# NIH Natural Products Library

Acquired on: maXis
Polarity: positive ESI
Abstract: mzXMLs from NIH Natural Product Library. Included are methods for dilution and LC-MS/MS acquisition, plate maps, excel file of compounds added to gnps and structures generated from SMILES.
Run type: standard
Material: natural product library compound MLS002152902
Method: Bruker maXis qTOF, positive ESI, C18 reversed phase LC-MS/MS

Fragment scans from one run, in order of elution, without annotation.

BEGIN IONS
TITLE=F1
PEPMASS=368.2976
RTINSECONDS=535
119.083 758
120.943 925
123.082 777
145.060 758
151.867 500
259.782 999
282.270 777
282.937 185
284.291 611
285.016 703
289.818 981
299.937 647
304.015 684
307.052 277
312.154 684
324.333 944
331.283 315
331.326 555
350.880 92
END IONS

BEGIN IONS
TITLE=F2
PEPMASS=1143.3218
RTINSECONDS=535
101.932 367
135.007 467
170.837 513
226.955 999
241.102 358
243.947 358
313.386 367
322.986 513
353.913 385
357.141 394
372.102 376
372.179 412
412.911 403
421.160 385
430.893 394
460.196 422
477.215 706
492.258 422
532.886 394
548.816 431
566.880 458
628.708 431
668.869 376
699.535 394
1021.249 385
1126.657 403
1140.817 852
1141.785 559
END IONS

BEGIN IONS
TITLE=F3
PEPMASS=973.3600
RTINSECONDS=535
126.034 369
127.835 346
159.968 369
226.951 999
241.077 407
254.107 338
287.095 354
310.925 338
324.906 361
333.091 407
351.066 369
351.102 461
354.177 346
411.755 369
424.239 338
425.190 338
446.294 430
505.849 369
582.573 361
626.400 354
636.352 338
689.419 338
691.468 338
749.442 338
761.535 338
902.668 361
914.672 369
970.717 392
END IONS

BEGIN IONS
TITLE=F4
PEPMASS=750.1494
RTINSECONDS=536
315.061 15
333.070 18
335.062 14
351.083 13
387.210 31
447.152 14
487.181 22
489.186 16
521.226 16
522.227 16
571.249 12
631.431 27
632.436 19
653.320 51
654.317 33
655.326 26
656.330 12
677.308 15
693.348 219
694.356 102
695.351 97
696.349 31
697.352 13
709.382 999
710.385 458
711.380 464
712.383 152
713.381 30
END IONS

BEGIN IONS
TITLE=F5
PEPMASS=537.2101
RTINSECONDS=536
129.995 537
158.953 449
162.054 600
171.111 400
209.212 562
230.271 400
265.972 612
266.322 412
284.332 649
369.195 549
384.248 462
414.770 537
419.987 587
427.904 512
448.391 500
451.193 412
470.340 462
471.230 400
472.657 462
476.199 412
498.242 437
509.230 537
520.698 487
534.341 574
534.844 500
535.334 537
535.396 999
535.476 549
END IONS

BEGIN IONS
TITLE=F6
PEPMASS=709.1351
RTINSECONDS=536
122.097 772
124.085 283
129.994 453
158.955 283
159.015 354
242.941 290
272.135 305
281.156 347
311.292 496
425.297 298
436.306 340
439.157 276
491.442 269
504.119 354
527.843 269
528.223 326
537.392 283
569.300 290
589.419 298
648.636 276
661.442 312
663.466 326
694.355 439
694.974 361
695.333 290
705.531 390
706.524 333
707.469 999
END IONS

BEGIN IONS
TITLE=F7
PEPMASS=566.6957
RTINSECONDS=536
122.099 326
158.966 702
171.118 282
187.077 232
205.118 268
217.107 217
218.917 261
224.933 246
226.953 688
227.954 261
228.953 333
233.955 348
267.268 246
281.292 348
282.278 268
283.265 282
284.264 304
307.125 253
311.290 232
313.179 319
344.257 232
374.934 253
474.706 282
486.354 391
523.139 304
563.373 666
564.381 999
564.434 449
END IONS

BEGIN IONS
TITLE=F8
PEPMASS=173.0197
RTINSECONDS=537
105.050 303
117.059 356
117.074 409
119.064 310
142.046 492
143.070 333
144.079 318
145.075 999
155.060 227
156.085 182
157.084 659
157.201 129
158.095 598
159.094 613
160.101 522
170.101 545
END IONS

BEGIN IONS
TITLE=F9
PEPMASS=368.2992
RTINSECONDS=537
168.145 545
172.114 581
172.982 636
180.152 91
184.888 672
228.174 781
232.824 545
245.152 454
283.275 781
300.217 672
324.182 418
324.331 563
324.364 999
324.978 418
325.337 563
329.175 581
330.165 545
349.335 781
362.222 672
END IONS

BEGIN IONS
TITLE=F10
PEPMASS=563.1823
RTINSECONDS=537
107.983 365
135.005 325
156.944 382
158.810 309
158.966 917
173.085 382
188.979 276
216.067 439
282.294 317
315.059 301
337.159 284
351.234 406
371.189 357
371.243 309
389.214 284
438.787 398
451.071 325
505.323 317
521.452 292
540.979 528
550.715 374
552.777 301
560.393 284
560.431 374
561.325 812
561.394 999
561.468 349
561.510 341
END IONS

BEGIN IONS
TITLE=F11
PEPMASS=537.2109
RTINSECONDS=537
107.964 322
129.986 474
130.997 500
158.965 347
186.081 770
197.972 356
208.050 390
209.160 466
215.093 330
236.231 330
253.105 339
261.057 330
271.154 525
273.150 440
299.795 449
320.981 381
354.789 356
369.202 999
370.210 643
372.217 517
373.796 423
406.260 415
418.787 330
434.067 517
475.029 313
497.685 339
534.345 364
534.387 330
END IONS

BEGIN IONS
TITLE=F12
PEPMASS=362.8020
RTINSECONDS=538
111.088 368
152.198 95
158.960 999
160.126 252
179.137 242
209.191 358
218.010 53
226.963 421
271.249 463
347.120 273
347.157 347
361.221 368
END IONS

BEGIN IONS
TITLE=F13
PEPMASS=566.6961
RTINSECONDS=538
129.988 175
132.093 73
158.963 580
226.952 687
240.086 283
241.104 122
250.191 166
365.257 93
369.197 156
406.136 146
467.246 107
497.255 156
532.869 122
533.849 190
545.002 141
545.374 122
545.658 224
559.685 132
560.278 200
562.103 180
562.443 73
563.377 999
563.836 205
564.200 107
564.304 297
564.375 478
564.607 180
564.881 141
END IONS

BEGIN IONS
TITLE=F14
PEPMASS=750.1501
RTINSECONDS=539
315.059 19
331.145 21
333.066 32
347.126 14
385.215 14
387.207 33
441.281 16
447.149 18
471.150 19
488.186 14
489.185 14
521.222 22
631.424 19
637.279 17
653.320 44
654.318 28
655.311 42
656.328 13
693.349 185
694.352 91
695.348 104
696.350 40
709.380 999
710.383 454
711.379 560
711.508 14
712.380 167
713.381 31
END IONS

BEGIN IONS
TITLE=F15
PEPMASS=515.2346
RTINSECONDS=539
105.001 412
115.022 500
116.019 357
138.110 349
142.994 341
143.016 999
144.018 317
158.958 365
161.027 380
172.117 380
173.108 230
184.892 333
226.958 484
243.941 420
283.265 293
301.172 293
307.107 333
320.718 285
327.295 309
337.810 214
343.123 325
349.114 325
430.319 230
443.347 246
472.037 357
501.396 254
513.167 301
513.407 238
END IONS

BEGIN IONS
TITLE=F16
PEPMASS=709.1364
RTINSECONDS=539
137.108 473
216.920 473
220.140 387
226.957 451
242.925 483
251.102 408
259.077 440
284.956 387
311.286 440
364.212 419
364.387 451
439.141 387
471.294 387
482.263 430
537.393 999
538.430 387
550.416 398
571.243 483
596.387 419
661.472 806
665.445 419
683.827 451
695.550 398
705.468 387
706.470 451
706.541 623
707.461 634
707.580 387
END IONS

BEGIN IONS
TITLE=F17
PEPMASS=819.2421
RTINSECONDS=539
147.078 281
203.102 468
214.259 276
219.101 338
221.110 375
226.955 359
231.097 468
242.092 406
259.098 552
266.186 286
270.145 281
277.104 495
281.102 385
287.089 468
305.106 396
305.174 578
316.157 291
323.110 775
366.122 307
537.395 390
644.412 432
647.388 297
700.482 427
756.516 343
759.491 297
762.526 442
767.588 281
816.554 999
END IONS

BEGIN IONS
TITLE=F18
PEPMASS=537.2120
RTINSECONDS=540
161.945 221
181.053 232
216.969 237
258.079 298
286.271 226
297.220 221
301.957 248
320.772 232
351.126 237
352.331 248
354.007 254
369.203 999
370.206 320
402.231 232
408.853 221
430.295 221
433.144 243
458.916 248
486.179 270
490.114 259
496.781 270
496.976 293
501.927 282
515.931 232
521.892 237
534.439 243
534.614 254
535.336 232
END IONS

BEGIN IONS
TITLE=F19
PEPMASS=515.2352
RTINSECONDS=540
99.984 226
107.964 167
114.882 167
115.007 261
115.023 315
119.020 256
130.991 192
133.034 182
134.107 187
143.018 999
144.019 212
158.964 177
161.030 153
172.117 212
175.956 192
243.941 207
273.190 212
281.042 236
301.224 212
318.800 138
358.210 192
447.283 153
457.301 172
461.251 162
473.098 153
474.480 221
502.667 157
513.416 221
END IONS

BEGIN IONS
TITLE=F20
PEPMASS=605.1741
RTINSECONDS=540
129.986 73
200.952 66
250.009 52
265.959 61
296.312 54
315.059 49
369.209 46
369.233 46
403.154 49
466.253 43
503.337 50
505.205 47
510.812 47
525.112 56
534.356 46
537.394 999
537.507 52
538.396 445
538.994 43
539.386 172
540.400 104
541.224 43
543.407 62
545.943 43
596.782 45
603.410 79
603.458 103
603.654 66
END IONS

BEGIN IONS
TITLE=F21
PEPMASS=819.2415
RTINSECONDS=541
125.069 211
136.049 223
169.050 215
188.113 231
213.089 390
215.106 333
219.102 361
237.113 288
259.094 426
277.115 438
287.090 382
295.111 207
305.093 313
316.155 272
323.112 999
492.280 211
588.377 211
634.050 235
645.421 305
647.379 309
699.494 296
757.554 378
759.507 252
760.493 211
785.536 276
815.528 268
816.565 609
817.561 349
END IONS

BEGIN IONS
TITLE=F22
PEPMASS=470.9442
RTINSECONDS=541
116.053 566
117.055 55
128.150 205
129.986 128
147.017 23
159.963 201
170.991 201
172.115 999
173.120 315
197.976 100
216.242 205
286.019 82
296.024 192
311.297 210
337.155 155
348.173 23
374.367 64
381.226 78
413.267 96
423.178 155
455.240 182
463.811 87
468.004 187
468.378 187
469.072 128
469.379 214
END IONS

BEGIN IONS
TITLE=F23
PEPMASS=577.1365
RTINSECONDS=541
129.993 300
152.933 253
168.947 247
170.931 464
182.080 241
184.889 253
184.938 241
186.971 247
222.959 317
224.942 235
240.960 999
242.901 335
242.956 670
243.950 212
246.097 212
299.355 223
311.283 253
392.224 217
448.348 241
493.986 212
531.549 223
544.837 288
573.324 329
574.354 335
574.473 259
575.359 282
575.410 341
575.499 259
END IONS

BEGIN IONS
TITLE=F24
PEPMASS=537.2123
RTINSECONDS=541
111.046 321
115.021 490
158.965 263
230.183 304
248.996 275
255.116 275
287.170 263
288.237 269
316.816 292
369.205 999
370.207 730
394.935 315
397.768 362
402.993 298
415.701 269
425.009 310
427.346 269
495.676 321
520.387 286
520.650 269
521.923 368
530.698 280
534.369 269
535.284 292
535.506 566
END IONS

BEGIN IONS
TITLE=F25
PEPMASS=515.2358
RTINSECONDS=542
105.001 212
113.048 76
115.003 26
115.025 175
116.040 123
118.121 128
124.837 89
133.035 102
134.871 47
143.017 999
143.873 123
143.990 78
144.015 110
144.134 34
145.014 207
158.965 133
160.066 99
171.960 47
172.119 123
274.803 78
329.220 68
359.196 92
420.768 78
422.456 68
469.351 97
484.704 55
513.265 68
513.413 99
END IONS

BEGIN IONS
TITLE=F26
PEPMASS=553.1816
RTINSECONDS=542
107.070 253
158.967 208
165.141 208
183.099 266
215.081 260
216.139 260
257.270 214
267.001 272
270.312 279
282.294 292
283.261 149
296.325 214
298.321 285
298.367 156
311.289 169
313.177 460
314.188 305
353.134 266
356.061 246
374.231 298
425.202 227
550.303 272
550.632 999
551.307 564
551.361 188
551.377 285
551.489 208
551.633 493
END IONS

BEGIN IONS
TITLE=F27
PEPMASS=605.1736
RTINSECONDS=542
157.078 28
226.921 33
334.670 29
346.112 29
357.682 27
369.212 26
371.196 29
394.295 26
462.426 33
470.878 27
471.328 28
471.820 30
474.427 32
507.133 27
508.371 29
518.736 33
533.370 27
536.450 29
537.391 999
538.397 467
539.242 30
539.390 124
539.630 31
540.403 51
563.259 27
600.861 27
602.570 29
603.409 60
END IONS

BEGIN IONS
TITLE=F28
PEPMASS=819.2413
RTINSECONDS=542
143.091 322
169.104 354
173.060 322
221.086 348
230.168 406
231.097 638
243.170 342
246.143 348
259.095 696
260.074 309
265.092 316
269.142 329
277.106 354
283.116 322
283.194 393
287.084 425
288.152 516
300.150 309
305.104 509
323.121 361
380.181 316
489.324 309
491.299 367
759.505 722
760.506 367
760.518 483
816.556 767
817.551 999
END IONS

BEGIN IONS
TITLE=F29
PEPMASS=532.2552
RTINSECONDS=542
105.000 356
106.899 174
106.998 182
115.022 513
117.014 152
119.013 209
123.111 109
133.051 139
139.066 113
143.016 999
144.014 135
159.015 148
161.024 148
161.998 117
202.127 226
302.219 248
303.802 139
342.261 161
347.131 113
369.208 191
393.074 165
412.105 161
419.655 239
421.254 156
429.295 126
522.955 161
529.379 113
530.382 126
END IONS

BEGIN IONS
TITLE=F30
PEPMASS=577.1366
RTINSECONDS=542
162.959 158
168.943 105
169.935 135
170.936 139
178.935 158
180.929 105
186.945 145
215.096 162
222.936 125
240.897 148
240.957 999
241.962 135
242.954 317
243.962 109
249.128 112
265.085 112
265.115 125
272.134 162
371.142 99
409.146 290
410.160 102
411.147 155
429.225 132
466.290 145
529.415 148
545.351 152
575.386 198
575.420 250
END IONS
